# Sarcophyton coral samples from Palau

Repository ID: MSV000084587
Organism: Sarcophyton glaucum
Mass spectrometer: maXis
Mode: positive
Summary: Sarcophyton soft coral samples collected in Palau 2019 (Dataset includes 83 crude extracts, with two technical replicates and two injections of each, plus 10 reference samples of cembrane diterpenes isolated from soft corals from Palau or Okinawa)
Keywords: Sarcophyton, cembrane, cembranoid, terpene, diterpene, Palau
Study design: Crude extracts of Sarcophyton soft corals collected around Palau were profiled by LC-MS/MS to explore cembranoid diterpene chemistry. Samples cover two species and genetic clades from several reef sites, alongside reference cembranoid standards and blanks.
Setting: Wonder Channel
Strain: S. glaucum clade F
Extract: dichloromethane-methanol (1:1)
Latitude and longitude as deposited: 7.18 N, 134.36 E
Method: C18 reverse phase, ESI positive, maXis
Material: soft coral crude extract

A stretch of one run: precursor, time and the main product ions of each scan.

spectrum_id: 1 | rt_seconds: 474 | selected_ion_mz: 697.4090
#Product m/z	Intensity
123.087	1
184.051	3
260.220	3
278.228	2
281.179	2
299.187	1
311.249	1
333.200	1
339.181	5
340.181	2
341.199	2
353.199	21
354.199	3
355.174	2
367.179	13
368.184	4
369.189	2
381.195	3
382.199	2
399.202	2
413.186	2
442.200	1
509.446	2
510.458	2
635.375	2
637.384	3
638.394	3
639.402	3
641.419	2
653.419	3
654.423	2
694.512	1
694.578	1
695.390	5
695.553	1
697.408	100

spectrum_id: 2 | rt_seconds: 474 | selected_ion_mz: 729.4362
#Product m/z	Intensity
184.051	17
339.182	5
340.189	2
353.199	28
354.203	7
397.190	2
399.207	78
400.211	19
401.213	3
669.417	3
727.421	5
729.436	100

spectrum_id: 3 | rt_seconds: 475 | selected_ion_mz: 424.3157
#Product m/z	Intensity
91.020	4
119.055	4
133.074	6
135.083	5
137.048	5
150.065	4
157.075	4
161.111	4
169.050	6
173.070	4
181.105	3
191.085	4
197.112	5
199.124	4
206.131	6
331.207	4
331.253	4
360.313	15
385.261	5
424.316	100

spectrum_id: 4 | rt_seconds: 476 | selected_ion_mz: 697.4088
#Product m/z	Intensity
85.065	2
123.088	2
133.073	3
181.052	2
184.051	6
260.223	2
270.152	3
299.185	4
301.200	2
339.182	5
340.185	3
341.195	5
353.198	100
354.203	22
355.177	6
355.209	3
367.180	36
368.182	10
369.159	21
381.191	4
397.201	3
509.456	10
510.457	6
637.388	6
638.394	3
639.408	4
641.418	4
653.420	84
654.422	38
655.421	10
694.516	4
694.556	4
695.391	11
695.579	2
697.410	60

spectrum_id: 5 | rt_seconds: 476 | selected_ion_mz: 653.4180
#Product m/z	Intensity
84.994	3
159.092	1
337.167	2
339.182	6
340.188	2
341.197	3
353.203	1
355.177	3
365.163	1
367.178	50
368.183	12
369.183	2
651.403	2
653.418	100

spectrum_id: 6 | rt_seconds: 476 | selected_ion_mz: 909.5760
#Product m/z	Intensity
104.074	1
151.087	1
184.050	3
207.979	1
225.146	1
341.192	1
413.220	1
441.215	2
459.303	17
460.306	7
473.248	3
474.245	2
501.245	8
502.246	3
538.511	1
541.384	1
559.371	1
560.378	1
593.424	1
625.432	1
653.412	1
755.439	1
839.511	1
849.553	10
850.553	4
851.558	4
852.573	2
891.573	1
892.573	1
892.616	1
893.589	1
905.524	3
906.539	12
906.626	1
907.549	4
909.576	100

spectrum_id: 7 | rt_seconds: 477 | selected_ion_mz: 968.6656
#Product m/z	Intensity
104.075	3
109.070	2
132.074	3
175.090	2
314.088	8
315.091	2
337.167	2
339.185	3
341.200	2
371.173	2
541.374	5
544.361	65
545.363	20
546.367	4
562.371	22
563.374	10
564.379	3
653.418	10
654.423	5
655.414	4
657.417	2
965.618	2
968.666	100

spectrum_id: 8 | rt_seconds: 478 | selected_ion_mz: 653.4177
#Product m/z	Intensity
84.992	6
95.051	3
109.070	3
143.058	2
144.073	3
145.074	2
147.091	4
165.067	3
199.126	2
237.201	2
301.201	3
311.215	3
323.179	2
337.165	11
338.167	3
339.182	27
339.242	5
340.185	4
340.245	2
341.198	43
342.201	5
349.181	2
353.198	4
355.177	7
356.180	3
365.165	3
367.179	79
368.182	15
369.191	4
370.197	2
371.172	3
398.325	2
650.471	3
651.404	5
651.468	3
653.419	100

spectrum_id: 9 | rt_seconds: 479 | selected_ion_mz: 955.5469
#Product m/z	Intensity
135.087	1
184.051	3
281.178	1
315.181	1
339.186	1
341.200	1
355.184	4
356.179	1
357.198	2
371.180	2
373.189	2
390.021	2
397.186	1
441.323	1
517.268	2
518.487	5
541.372	13
542.370	2
543.377	2
625.422	4
637.397	2
639.409	1
641.419	4
643.426	4
653.312	2
653.421	1
654.313	2
654.430	2
657.409	2
679.333	11
680.331	3
681.344	1
705.360	2
952.579	2
953.584	3
955.546	100

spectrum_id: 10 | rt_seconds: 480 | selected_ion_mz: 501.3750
#Product m/z	Intensity
71.049	47
81.035	34
85.066	25
95.053	24
96.994	51
97.067	32
103.007	40
104.936	28
119.054	19
122.949	33
145.023	21
177.070	30
179.119	22
209.128	19
233.174	26
360.238	21
463.247	28
481.221	23
481.260	30
485.327	100
486.330	53
498.345	22
499.368	34

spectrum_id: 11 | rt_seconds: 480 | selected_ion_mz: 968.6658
#Product m/z	Intensity
104.075	7
132.074	3
314.086	9
339.178	1
355.177	1
541.368	3
542.381	1
544.361	56
545.365	24
546.367	3
562.372	15
563.376	6
564.391	1
623.406	1
625.420	1
641.414	3
653.417	2
654.415	1
965.572	1
965.655	1
968.666	100

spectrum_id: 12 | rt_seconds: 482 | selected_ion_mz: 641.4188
#Product m/z	Intensity
121.073	4
147.091	3
159.092	3
161.107	2
262.237	15
264.251	11
280.249	8
283.116	2
289.129	3
309.209	2
325.205	7
326.171	2
326.203	2
327.214	3
339.182	21
340.188	4
341.198	5
342.204	3
353.163	14
354.164	3
355.178	99
356.181	18
357.189	6
500.480	19
501.482	7
502.496	12
518.490	22
519.493	6
520.505	12
623.400	2
625.424	3
638.412	2
638.469	2
639.405	26
641.417	100
